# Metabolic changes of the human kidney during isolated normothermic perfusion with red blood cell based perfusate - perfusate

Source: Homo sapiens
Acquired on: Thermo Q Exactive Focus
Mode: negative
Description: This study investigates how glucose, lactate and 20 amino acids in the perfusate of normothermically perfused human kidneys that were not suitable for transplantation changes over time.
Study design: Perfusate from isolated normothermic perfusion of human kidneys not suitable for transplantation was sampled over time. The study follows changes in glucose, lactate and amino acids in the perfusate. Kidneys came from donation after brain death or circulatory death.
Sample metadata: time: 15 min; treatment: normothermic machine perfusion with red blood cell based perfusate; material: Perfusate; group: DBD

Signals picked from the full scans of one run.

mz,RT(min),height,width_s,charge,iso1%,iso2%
119.070,15.64,5.4e4,4,-,-,-
131.071,15.65,4.6e4,120,-,-,-
174.907,15.66,3.7e4,19,-,-,-
175.019,15.67,1.7e5,8,-,-,-
78.958,15.67,1.2e5,2,-,-,-
76.970,15.69,6.5e4,22,-,-,-
174.893,15.70,1.6e5,23,-,-,-
175.005,15.71,4.4e4,13,-,-,-
125.900,15.72,3.3e4,4,-,-,-
119.070,15.73,5.0e4,6,-,-,-
174.899,15.73,4.1e4,4,-,-,-
115.007,15.76,1.9e5,7,-,-,-
118.999,15.81,5.1e4,19,-,-,-
78.958,15.83,1.9e5,5,-,-,-
125.900,15.85,3.3e4,5,-,-,-
115.007,15.86,1.8e5,2,-,-,-
119.000,15.86,5.3e4,3,-,-,-
175.017,15.88,1.7e5,2,-,-,-
140.986,15.89,8.6e4,31,-,-,-
115.007,15.91,1.8e5,3,-,-,-
78.958,15.91,1.8e5,5,-,-,-
78.958,15.94,1.7e5,5,-,-,-
131.082,15.94,1.4e5,31,-,-,-
174.907,15.94,3.2e4,25,-,-,-
125.900,15.95,3.9e4,6,-,-,-
173.104,15.96,1.6e5,25,-,-,-
185.140,15.96,7.9e4,24,-,-,-
130.060,15.97,3.8e4,19,-,-,-
183.130,15.98,1.8e5,23,-,-,-
140.120,15.99,7.2e4,19,-,-,-
76.970,15.99,6.1e4,13,-,-,-
187.097,15.99,3.2e4,172,-,-,-
78.958,15.99,1.7e5,8,-,-,-
174.899,16.02,4.7e4,22,-,-,-
76.970,16.06,6.3e4,5,-,-,-
156.895,16.08,3.4e4,34,-,-,-
78.958,16.09,1.6e5,8,-,-,-
119.070,16.10,5.2e4,12,-,-,-
125.900,16.11,3.6e4,11,-,-,-
78.958,16.13,1.8e5,5,-,-,-
76.970,16.15,5.7e4,3,-,-,-
143.071,16.17,8.4e4,404,-,-,-
174.899,16.17,3.8e4,20,-,-,-
115.007,16.20,2.1e5,47,-,-,-
78.958,16.20,1.7e5,9,-,-,-
101.024,16.21,1.2e5,399,-,-,-
196.903,16.21,8.0e4,48,-,-,-
76.970,16.21,6.3e4,15,-,-,-
125.900,16.23,3.4e4,6,-,-,-
174.893,16.24,1.4e5,5,-,-,-
125.900,16.25,4.1e4,4,-,-,-
78.958,16.29,1.7e5,13,-,-,-
131.071,16.29,4.7e4,225,-,-,-
96.977,16.29,9.4e4,60,-,-,-
85.029,16.29,5.2e4,226,-,-,-
146.101,16.30,5.1e4,31,-,-,-
78.959,16.30,1.7e5,3,-,-,-
174.907,16.31,3.6e4,15,-,-,-
175.015,16.34,7.5e4,2,-,-,-
175.021,16.34,7.0e4,1,-,-,-
92.034,16.35,2.6e5,85,-,-,-
136.991,16.35,6.6e4,69,-,-,-
125.900,16.36,3.4e4,6,-,-,-
175.021,16.41,7.8e4,3,-,-,-
174.893,16.42,1.4e5,3,-,-,-
156.894,16.45,3.3e4,10,-,-,-
78.958,16.45,1.6e5,4,-,-,-
175.016,16.46,1.2e5,9,-,-,-
174.893,16.46,1.3e5,9,-,-,-
130.060,16.46,3.4e4,17,-,-,-
125.900,16.52,3.7e4,10,-,-,-
117.056,16.53,3.4e4,61,-,-,-
105.019,16.54,1.7e5,245,-,-,-
175.019,16.54,1.5e5,5,-,-,-
174.907,16.55,3.2e4,10,-,-,-
140.986,16.55,9.1e4,50,-,-,-
130.060,16.55,3.6e4,10,-,-,-
175.005,16.56,3.2e4,9,-,-,-
78.958,16.57,1.5e5,3,-,-,-
76.970,16.57,6.6e4,10,-,-,-
156.012,16.57,6.1e4,396,-,-,-
174.899,16.61,4.3e4,44,-,-,-
111.009,16.64,8.7e4,256,-,-,-
78.958,16.66,1.7e5,6,-,-,-
175.019,16.66,1.5e5,10,-,-,-
78.958,16.72,1.5e5,7,-,-,-
76.970,16.73,7.0e4,14,-,-,-
175.020,16.74,1.3e5,3,-,-,-
119.070,16.74,5.0e4,3,-,-,-
175.017,16.79,1.5e5,9,-,-,-
119.069,16.79,5.6e4,14,-,-,-
90.028,16.79,4.4e4,117,-,-,-
78.959,16.80,9.8e4,3,-,-,-
78.958,16.81,1.6e5,7,-,-,-
115.040,16.81,1.4e5,221,-,-,-
174.894,16.82,1.4e5,9,-,-,-
118.999,16.82,5.4e4,10,-,-,-
76.970,16.84,6.4e4,3,-,-,-
136.991,16.85,6.7e4,51,-,-,-
125.900,16.86,3.3e4,11,-,-,-
78.958,16.87,1.5e5,2,-,-,-
119.070,16.87,5.4e4,6,-,-,-
96.977,16.88,9.2e4,59,-,-,-
125.900,16.88,3.5e4,8,-,-,-
174.907,16.92,3.7e4,11,-,-,-
130.060,16.92,3.3e4,32,-,-,-
174.893,16.94,1.4e5,17,-,-,-
76.970,16.95,6.4e4,5,-,-,-
78.958,16.95,1.4e5,7,-,-,-
76.970,16.98,6.2e4,3,-,-,-
228.009,16.98,3.5e4,19,-,-,-
78.958,16.99,1.5e5,5,-,-,-
175.019,16.99,1.4e5,10,-,-,-
175.021,17.00,5.4e4,3,-,-,-
78.958,17.05,1.5e5,2,-,-,-
76.970,17.07,6.6e4,5,-,-,-
175.017,17.10,1.2e5,4,-,-,-
174.907,17.10,3.4e4,10,-,-,-
175.005,17.10,3.3e4,36,-,-,-
214.859,17.11,2.1e5,2,-,-,-
218.852,17.11,1.1e5,2,-,-,-
256.871,17.11,9.6e4,202,-,-,-
292.836,17.11,4.5e4,2,-,-,-
175.018,17.12,1.3e5,5,-,-,-
78.958,17.13,1.5e5,15,-,-,-
235.973,17.16,3.2e5,213,1,5,-
174.895,17.16,1.4e5,12,-,-,-
175.020,17.16,9.7e4,3,-,-,-
214.859,17.17,2.5e5,3,-,-,-
180.900,17.17,2.2e5,58,1,12,-
218.852,17.17,1.6e5,2,-,-,-
234.975,17.17,1.4e5,210,-,-,-
245.015,17.17,1.1e5,304,-,-,-
292.836,17.17,6.3e4,3,-,-,-
119.000,17.17,5.4e4,12,-,-,-
387.997,17.17,5.3e4,20,-,-,-
236.971,17.17,4.5e4,68,-,-,-
272.826,17.17,3.9e4,7,-,-,-
122.025,17.17,3.4e4,57,-,-,-
117.056,17.19,3.6e4,71,-,-,-
80.974,17.19,1.0e5,144,-,-,-
360.958,17.20,8.6e4,190,-,-,-
115.007,17.23,1.8e5,7,-,-,-
78.958,17.25,1.6e5,10,-,-,-
130.060,17.27,3.5e4,6,-,-,-
78.958,17.28,1.3e5,3,-,-,-
76.970,17.30,6.6e4,16,-,-,-
78.958,17.31,1.4e5,6,-,-,-
125.900,17.31,3.5e4,5,-,-,-
228.008,17.32,3.5e4,22,-,-,-
175.019,17.35,1.4e5,9,-,-,-
119.070,17.37,5.7e4,9,-,-,-
295.831,17.38,1.1e5,7,-,-,-
292.836,17.38,5.0e4,6,-,-,-
78.958,17.40,1.5e5,11,-,-,-
76.970,17.40,6.5e4,3,-,-,-
125.900,17.41,3.2e4,8,-,-,-
174.893,17.43,1.3e5,5,-,-,-
115.007,17.44,1.9e5,10,-,-,-
78.958,17.48,1.5e5,10,-,-,-
76.970,17.49,6.8e4,4,-,-,-
130.060,17.49,3.7e4,76,-,-,-
174.894,17.50,1.4e5,6,-,-,-
175.017,17.52,1.3e5,9,-,-,-
115.007,17.53,1.7e5,7,-,-,-
78.958,17.53,1.6e5,5,-,-,-
174.895,17.55,1.3e5,4,-,-,-
119.001,17.55,5.2e4,4,-,-,-
78.958,17.56,1.4e5,6,-,-,-
119.070,17.56,5.2e4,3,-,-,-
214.859,17.59,2.6e5,2,-,-,-
115.007,17.59,1.8e5,3,-,-,-
196.895,17.59,1.4e5,243,-,-,-
218.852,17.59,1.3e5,2,-,-,-
292.836,17.59,6.2e4,2,-,-,-
175.019,17.61,1.3e5,9,-,-,-
78.958,17.61,1.5e5,5,-,-,-
174.896,17.64,1.0e5,2,-,-,-
119.070,17.64,4.5e4,7,-,-,-
78.958,17.65,1.4e5,7,-,-,-
115.007,17.66,2.0e5,42,-,-,-
174.895,17.66,1.3e5,9,-,-,-
88.988,17.66,1.2e5,21,-,-,-
76.970,17.66,6.4e4,6,-,-,-
119.000,17.66,5.3e4,4,-,-,-
151.061,17.70,4.6e4,277,-,-,-
214.859,17.71,2.7e5,2,-,-,-
158.939,17.71,2.4e5,39,-,-,-
218.852,17.71,1.5e5,2,-,-,-
292.836,17.71,6.8e4,2,-,-,-
215.859,17.71,3.3e4,1,-,-,-
136.991,17.71,6.7e4,35,-,-,-
78.958,17.73,1.4e5,9,-,-,-
175.017,17.74,1.4e5,5,-,-,-
119.069,17.74,5.6e4,4,-,-,-
76.970,17.75,6.5e4,3,-,-,-
125.900,17.76,3.4e4,14,-,-,-
119.001,17.76,5.2e4,3,-,-,-
374.865,17.77,3.5e4,16,-,-,-
151.040,17.77,4.1e4,199,-,-,-
